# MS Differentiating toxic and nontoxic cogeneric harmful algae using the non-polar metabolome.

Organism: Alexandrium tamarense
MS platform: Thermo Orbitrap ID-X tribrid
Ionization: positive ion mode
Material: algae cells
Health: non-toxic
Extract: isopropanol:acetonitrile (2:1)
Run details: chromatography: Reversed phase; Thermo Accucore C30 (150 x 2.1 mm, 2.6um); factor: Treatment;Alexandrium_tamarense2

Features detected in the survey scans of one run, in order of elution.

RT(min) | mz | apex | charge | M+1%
2.06 | 684.468 | 7.3e5 | - | -
2.07 | 484.400 | 3.1e6 | - | -
2.07 | 369.300 | 2.0e6 | 1 | 31
2.07 | 467.373 | 1.9e6 | 1 | 36
2.07 | 516.389 | 1.6e6 | 1 | 29
2.07 | 277.216 | 1.1e6 | - | -
2.07 | 526.431 | 7.8e5 | - | -
2.07 | 331.190 | 7.5e5 | - | -
2.07 | 466.425 | 6.9e5 | - | -
2.07 | 656.437 | 6.9e5 | - | -
2.07 | 507.366 | 6.8e5 | - | -
2.08 | 309.242 | 3.3e6 | 1 | 23
2.08 | 454.389 | 2.0e6 | - | -
2.08 | 644.494 | 1.5e6 | 1 | 45
2.08 | 416.337 | 1.2e6 | - | -
2.08 | 475.339 | 1.1e6 | - | -
2.08 | 547.361 | 8.3e5 | - | -
2.09 | 600.468 | 2.1e6 | 1 | 42
2.09 | 676.421 | 1.8e6 | - | -
2.09 | 588.411 | 1.8e6 | 1 | 36
2.09 | 660.468 | 6.7e5 | - | -
2.10 | 512.416 | 3.6e6 | 1 | 23
2.10 | 556.442 | 3.5e6 | - | -
2.10 | 512.431 | 3.0e6 | 1 | 34
2.10 | 472.363 | 2.4e6 | 1 | 32
2.10 | 528.462 | 1.4e6 | - | -
2.10 | 561.397 | 7.3e5 | - | -
2.10 | 379.321 | 2.9e6 | 1 | 30
2.10 | 285.290 | 2.6e6 | - | -
2.10 | 589.319 | 1.6e6 | - | -
2.10 | 587.321 | 1.2e6 | - | -
2.10 | 333.279 | 1.0e6 | - | -
2.10 | 485.403 | 9.9e5 | - | -
2.10 | 524.325 | 8.4e5 | - | -
2.10 | 682.489 | 7.1e5 | - | -
2.11 | 746.520 | 2.0e6 | 1 | 48
2.11 | 473.345 | 1.8e6 | - | -
2.11 | 656.473 | 1.2e6 | - | -
2.11 | 517.371 | 1.2e6 | - | -
2.11 | 675.444 | 6.8e5 | - | -
